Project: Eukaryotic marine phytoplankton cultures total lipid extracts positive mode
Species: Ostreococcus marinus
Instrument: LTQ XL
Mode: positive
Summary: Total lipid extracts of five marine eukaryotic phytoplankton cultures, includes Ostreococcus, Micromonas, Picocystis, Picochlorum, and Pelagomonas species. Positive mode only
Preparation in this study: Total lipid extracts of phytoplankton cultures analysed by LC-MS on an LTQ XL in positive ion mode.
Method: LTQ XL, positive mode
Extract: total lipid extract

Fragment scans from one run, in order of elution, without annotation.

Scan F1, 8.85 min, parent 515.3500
strong (>30%): 255.239
medium (5-30%): 484.260 455.160 256.136 483.044 479.234 470.228 460.350 469.334 471.339 350.300 429.174
weak (<5%): 497.209 375.269 329.180

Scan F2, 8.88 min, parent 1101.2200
strong (>30%): 907.325 629.171
medium (5-30%): 906.667 1069.092 905.179 627.166
weak (<5%): 875.408

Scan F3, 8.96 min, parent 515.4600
strong (>30%): 255.248
medium (5-30%): 256.295 460.270 455.364 484.132 497.318 471.260 487.073 480.134 472.296 427.306
weak (<5%): 321.040 478.092

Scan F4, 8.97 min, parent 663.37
strong (>30%): 607.276 551.266
medium (5-30%): 608.316
weak (<5%): 552.281

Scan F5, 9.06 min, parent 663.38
strong (>30%): 607.284 551.285
medium (5-30%): 608.398 552.320

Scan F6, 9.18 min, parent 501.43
strong (>30%): 465.118 466.202 485.228 482.967
medium (5-30%): 484.118 469.242 406.242 441.346 442.362 174.057
weak (<5%): 457.842 266.064 488.043 440.180

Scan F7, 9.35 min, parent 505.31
strong (>30%): 447.120 371.184 232.955 295.056 274.992 247.069
medium (5-30%): 448.198 299.108 464.253 281.054 174.117 218.998 273.165 313.122 331.155 461.238 234.085 275.996 296.201 487.277 349.141
weak (<5%): 248.022 251.033 488.321 279.065 478.213 253.093

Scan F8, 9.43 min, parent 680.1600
strong (>30%): 663.414
medium (5-30%): 661.294 662.409 623.145 349.191 371.353
weak (<5%): 645.321 544.363

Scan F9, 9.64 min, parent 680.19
strong (>30%): 663.347
medium (5-30%): 661.256 662.405 623.050

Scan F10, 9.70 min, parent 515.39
strong (>30%): 255.263 455.236 470.113 460.169 316.337 497.425 496.126 305.238
medium (5-30%): 498.452 483.289 342.360 477.896 484.346 499.355 218.026 485.455 472.278 312.168 256.248 456.043 442.148 366.218 252.777 454.132 214.149 413.438 501.321 383.333

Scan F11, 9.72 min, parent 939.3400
strong (>30%): 661.252 629.220 643.206 611.234
medium (5-30%): 908.468 630.235 613.142
weak (<5%): 924.401 525.276

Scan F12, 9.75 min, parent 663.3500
strong (>30%): 607.258 551.228
medium (5-30%): 608.335 495.214
weak (<5%): 552.262

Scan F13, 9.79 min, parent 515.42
strong (>30%): 255.260 484.149 470.306 342.253 472.204 477.852 455.235 498.307 218.039 497.196 471.388 479.118 499.364 256.166 456.365
medium (5-30%): 316.389 483.036 341.280 459.400 486.234 441.110 485.124 441.716 457.295 253.763 305.256 401.403 319.056

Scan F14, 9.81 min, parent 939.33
strong (>30%): 661.081 643.227 629.225 611.203
medium (5-30%): 908.389 630.233 613.264
weak (<5%): 525.251 601.227 631.093

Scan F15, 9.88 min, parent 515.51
strong (>30%): 255.262 469.985 484.197 479.373 316.375 455.400 498.362 499.206 218.040 256.124 483.225 485.227 270.983 471.291 322.182
medium (5-30%): 216.181 339.137 321.368 456.234 319.282 309.103 266.994 342.284 305.297 499.877 363.187 338.255 278.076

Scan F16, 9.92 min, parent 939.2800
strong (>30%): 661.156 629.246 611.128 643.138
medium (5-30%): 908.301 630.272 613.286 659.937 525.204
weak (<5%): 924.237

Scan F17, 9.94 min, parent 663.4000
strong (>30%): 607.281 551.205
medium (5-30%): 608.353 552.226

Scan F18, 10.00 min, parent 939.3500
strong (>30%): 661.254 643.177 611.169 629.175
medium (5-30%): 908.371 630.141 613.154 660.266

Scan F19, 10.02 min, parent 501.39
strong (>30%): 465.169 218.080
medium (5-30%): 466.025 267.012 482.392 483.332 484.207 413.229 256.298 458.306 441.539 304.996 427.768 472.239 440.132 426.120 297.021 307.279 485.204 468.569 259.145 455.372 470.423 486.258 226.253 457.366 327.368 410.971

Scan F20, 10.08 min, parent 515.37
strong (>30%): 497.082 484.119 483.232 217.899 316.281 471.267 496.421 342.109 454.916 343.118 457.116 487.230 498.360
medium (5-30%): 262.280 499.123 486.160 455.769 271.266 443.498 477.913 506.292 459.068 207.249 277.793 442.236 479.534 280.232 472.290

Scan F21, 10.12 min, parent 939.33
strong (>30%): 661.218 629.205 611.150 643.151
medium (5-30%): 908.270 630.126 613.226

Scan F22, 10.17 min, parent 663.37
strong (>30%): 607.287 551.222
medium (5-30%): 608.270 575.279 552.267
weak (<5%): 576.254 630.258

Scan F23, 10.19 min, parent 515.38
strong (>30%): 484.114 255.248 477.987 471.339 497.302 498.552 455.133 482.428 480.097 500.176 460.413 470.378 444.350 218.169 485.383
medium (5-30%): 499.252 465.398 305.322 285.167 472.295 401.282 458.234 432.874 413.493 303.077 367.196 368.420 454.004

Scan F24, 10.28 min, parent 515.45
strong (>30%): 470.322 498.529 255.298 455.359 456.404 497.343 262.196 502.021 484.313 483.312 479.244 460.206 342.314 486.269 488.125
medium (5-30%): 312.231 472.151 482.353 412.133 471.203 454.014 413.344 270.061 457.375 413.978 489.499 210.254 218.117

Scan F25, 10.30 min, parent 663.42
strong (>30%): 607.273 551.265
medium (5-30%): 575.248 608.310 576.295 552.388 630.178 634.244

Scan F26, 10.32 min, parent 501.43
strong (>30%): 465.377 457.087 483.363 441.044 469.336 470.120 484.922 307.307
medium (5-30%): 217.834 482.293 472.424 466.387 310.228 319.176 305.223 279.322 287.255 396.207 243.252 444.447 412.115 339.121 295.006 458.441 455.215 471.014 451.495 487.172

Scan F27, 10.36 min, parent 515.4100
strong (>30%): 497.187 479.466 498.276 471.829 460.130 454.227 441.041 471.069 483.281 459.443 342.112
medium (5-30%): 484.207 496.364 482.116 456.155 513.143 427.434 469.989 501.181 317.045 424.101 499.262 429.262 428.201 477.922 442.173 255.171 472.521

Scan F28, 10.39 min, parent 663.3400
strong (>30%): 607.292 551.226
medium (5-30%): 575.251 576.226 608.409 634.226 630.164
weak (<5%): 495.168 631.216 552.246

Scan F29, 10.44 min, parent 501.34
strong (>30%): 483.234 470.301 465.181 481.980 307.262 270.213 455.405 469.374 485.210 329.371
medium (5-30%): 417.512 492.123 443.050 318.228 484.262 458.008 399.198 457.321 271.155 468.085 370.334 466.218 441.797 429.296 319.265 305.170 365.301 345.380

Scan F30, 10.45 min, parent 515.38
strong (>30%): 470.312 497.474 496.511 484.269 471.312 460.314 472.396 453.929 477.860 255.200 440.858 268.148
medium (5-30%): 455.142 342.115 423.156 430.859 499.384 259.269 482.293 480.237 468.253 479.269 487.107 456.336 485.368 218.009 501.178 174.842
